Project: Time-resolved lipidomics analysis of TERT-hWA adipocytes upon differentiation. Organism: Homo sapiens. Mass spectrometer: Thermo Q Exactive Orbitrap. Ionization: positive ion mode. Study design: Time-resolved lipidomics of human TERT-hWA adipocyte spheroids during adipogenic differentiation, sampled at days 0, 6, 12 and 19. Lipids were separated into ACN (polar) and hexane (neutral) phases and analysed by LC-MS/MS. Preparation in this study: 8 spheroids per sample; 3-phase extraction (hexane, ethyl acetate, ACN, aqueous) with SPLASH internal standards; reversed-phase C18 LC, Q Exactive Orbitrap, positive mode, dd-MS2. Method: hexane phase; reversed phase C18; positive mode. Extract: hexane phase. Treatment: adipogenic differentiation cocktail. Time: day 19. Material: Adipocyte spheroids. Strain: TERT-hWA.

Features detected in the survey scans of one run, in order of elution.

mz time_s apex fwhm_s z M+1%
508.8575 266 4.0e4 364 - -
476.2931 268 2.0e5 8 1 29
535.4012 268 6.0e4 48 2 61
391.3415 268 5.3e4 16 - -
498.2775 268 4.3e4 120 - -
557.9158 268 2.6e4 80 - -
488.7986 268 2.0e4 173 - -
458.7868 268 2.0e4 21 - -
363.3107 268 1.8e4 19 - -
459.2664 271 1.9e5 10 1 37
513.3881 271 6.0e4 58 - -
261.2216 271 2.9e4 248 - -
304.3002 271 2.7e4 189 - -
491.3745 273 7.2e4 53 2 59
328.2848 273 2.5e4 248 - -
384.2078 273 2.3e4 40 - -
392.3737 276 1.6e5 16 1 23
347.3158 276 9.1e4 16 - -
372.8821 276 6.0e4 364 - -
338.2539 276 2.5e4 72 - -
630.8042 276 2.4e4 19 - -
560.8720 276 2.2e4 35 - -
330.2280 276 2.1e4 24 - -
393.2896 279 1.5e5 24 1 18
408.3110 279 9.9e4 120 - -
385.3509 279 3.5e4 98 - -
498.8280 279 3.4e4 284 - -
429.4056 281 1.4e5 107 - -
440.8697 281 5.9e4 348 - -
469.3617 281 5.6e4 40 2 44
447.3483 281 4.0e4 129 - -
457.2777 281 2.1e4 45 - -
368.8717 281 2.0e4 27 - -
348.3475 284 1.4e5 32 - -
303.2896 284 1.2e5 16 - -
363.2529 284 9.2e4 99 1 22
325.2714 284 4.7e4 27 - -
513.8897 284 3.5e4 83 - -
955.4971 284 3.0e4 51 - -
280.2485 284 2.4e4 27 - -
282.1914 284 2.3e4 27 - -
418.8099 284 2.2e4 122 - -
876.6614 284 2.2e4 40 - -
271.1155 284 2.1e4 61 - -
436.3668 287 4.0e4 16 - -
444.2876 287 3.9e4 477 - -
409.3143 287 2.8e4 101 - -
788.5371 287 2.6e4 30 - -
810.5511 287 2.3e4 16 - -
565.3542 287 2.0e4 45 - -
472.3790 289 6.2e4 70 - -
385.2352 289 4.7e4 113 - -
832.6362 289 3.6e4 37 - -
350.8221 289 3.3e4 227 - -
450.3796 289 2.7e4 93 - -
629.3703 289 2.2e4 53 - -
324.2015 289 2.0e4 16 - -
480.3894 292 3.3e4 45 - -
335.3351 292 3.3e4 160 - -
744.5107 292 2.6e4 21 - -
406.7846 295 2.8e4 256 - -
314.3055 295 2.7e4 238 - -
283.8400 295 2.3e4 16 - -
927.5024 297 5.4e4 57 1 59
430.8411 297 5.0e4 357 - -
744.5835 297 3.5e4 56 - -
367.2823 297 2.5e4 19 - -
346.0097 297 2.5e4 276 - -
356.2796 300 9.6e4 129 - -
377.2690 300 4.1e4 113 - -
906.5731 300 3.2e4 46 - -
519.3717 300 3.2e4 24 - -
323.1899 300 2.6e4 241 - -
934.5664 300 2.4e4 32 - -
299.2583 300 2.3e4 152 - -
576.8448 300 2.3e4 32 - -
336.2382 300 2.1e4 24 - -
406.3296 303 1.4e5 80 1 24
384.3475 303 1.3e5 104 - -
307.8570 303 4.2e4 482 - -
430.4092 303 4.1e4 104 - -
911.5276 303 3.8e4 38 - -
700.5573 303 3.8e4 43 - -
444.3232 303 3.2e4 88 - -
261.1486 303 2.7e4 19 - -
292.2120 303 2.0e4 19 - -
527.9052 305 2.9e4 19 - -
283.1754 305 2.8e4 46 - -
375.0667 305 2.7e4 190 - -
365.2666 305 2.4e4 27 - -
637.4690 308 5.6e4 67 2 86
681.4949 308 4.5e4 59 2 69
703.5079 308 3.8e4 49 - -
656.5315 308 3.5e4 43 - -
267.1584 308 2.7e4 80 - -
404.8211 308 2.4e4 59 - -
314.2328 308 2.4e4 38 - -
907.5765 308 2.2e4 19 - -
317.3052 311 7.2e4 81 - -
362.3630 311 6.9e4 43 - -
